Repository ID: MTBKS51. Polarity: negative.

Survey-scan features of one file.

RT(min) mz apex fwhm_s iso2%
13.54 112.989 1.3e1 5 -
13.54 102.929 7.1e0 4 -
13.54 118.906 7.1e0 4 -
13.54 120.896 5.1e0 5 -
13.54 659.570 3.0e0 3 -
13.55 172.826 1.6e1 7 -
13.55 138.876 4.1e0 3 -
13.56 144.925 1.4e1 4 -
13.56 136.888 2.4e1 4 -
13.56 200.855 2.0e1 14 -
13.56 123.904 9.9e0 3 -
13.57 272.794 1.1e1 5 -
13.57 128.929 9.1e0 5 -
13.57 174.829 7.1e0 5 -
13.58 197.861 1.4e1 6 -
13.59 125.927 2.7e1 5 -
13.59 163.866 6.9e0 8 -
13.60 112.985 1.2e1 3 -
13.61 353.193 1.3e1 4 -
13.61 125.871 9.1e0 2 -
13.61 182.862 4.1e0 4 -
13.62 199.790 4.8e0 5 -
13.62 241.803 4.4e0 6 -
13.63 223.818 4.1e0 6 -
13.64 162.843 9.2e0 5 -
13.65 195.810 1.2e1 5 -
13.65 206.819 7.1e0 3 -
13.65 290.783 6.1e0 12 -
13.65 296.783 3.4e0 4 -
13.66 117.926 3.8e1 5 -
13.67 127.870 6.6e0 5 -
13.67 162.971 6.1e0 3 -
13.67 112.988 1.4e1 6 -
13.67 123.901 7.1e0 8 -
13.67 120.901 5.1e0 6 -
13.68 125.875 6.5e0 4 -
13.70 168.839 1.7e1 5 -
13.70 103.922 7.1e0 7 -
13.71 118.930 1.1e1 4 -
13.72 101.929 1.6e1 13 -
13.72 187.848 6.1e0 7 -
13.72 136.892 2.3e1 7 -
13.72 162.984 7.1e0 2 -
13.73 160.843 9.1e0 3 -
13.73 146.937 7.1e0 3 -
13.74 153.871 9.4e0 8 -
13.75 197.859 1.2e1 6 -
13.75 176.857 1.2e1 4 -
13.75 159.863 8.9e0 8 -
13.75 118.900 8.3e0 3 -
13.76 183.011 9.1e0 3 -
13.76 155.878 5.1e0 4 -
13.76 191.848 4.1e0 5 -
13.77 199.851 3.7e1 14 -
13.77 125.928 2.8e1 14 -
13.77 137.008 2.2e1 9 -
13.77 184.858 7.3e0 6 -
13.78 172.835 1.9e1 6 -
13.78 405.261 1.7e1 3 -
13.78 102.949 1.2e1 3 -
13.78 174.834 1.0e1 4 -
13.78 144.926 1.9e1 3 -
13.78 162.979 5.0e0 4 -
13.80 134.892 4.5e1 7 -
13.80 142.943 1.3e1 4 -
13.81 405.267 2.0e1 7 -
13.81 200.854 1.9e1 5 -
13.81 216.852 1.4e1 3 -
13.81 112.985 1.1e1 5 -
13.81 129.926 4.1e0 5 -
13.82 174.861 1.6e1 5 -
13.82 118.932 1.1e1 3 -
13.83 178.868 7.8e0 6 -
13.83 123.904 7.1e0 10 -
13.83 172.829 1.5e1 4 -
13.85 162.846 1.0e1 4 -
13.85 176.855 1.0e1 5 -
13.85 309.178 5.1e0 8 -
13.86 117.929 4.4e1 19 -
13.86 144.923 2.3e1 7 -
13.87 102.941 1.2e1 4 -
13.87 162.987 5.9e0 8 -
13.88 136.895 2.3e1 6 -
13.88 125.870 9.1e0 5 -
13.89 325.181 2.2e1 9 -
13.89 353.201 1.6e1 3 -
13.89 113.930 1.4e1 8 -
13.89 112.983 1.1e1 7 -
13.89 118.902 9.7e0 4 -
13.89 168.986 6.8e0 6 -
13.90 199.853 3.2e1 3 -
13.91 925.220 1.0e1 7 -
13.91 370.791 5.1e0 3 -
13.92 142.939 6.1e0 6 -
13.93 112.983 1.1e1 7 -
13.93 311.174 7.1e0 5 -
13.94 485.286 3.2e1 4 -
13.94 486.283 1.5e1 10 -
13.94 118.929 1.1e1 4 -
13.94 713.175 1.0e1 5 -
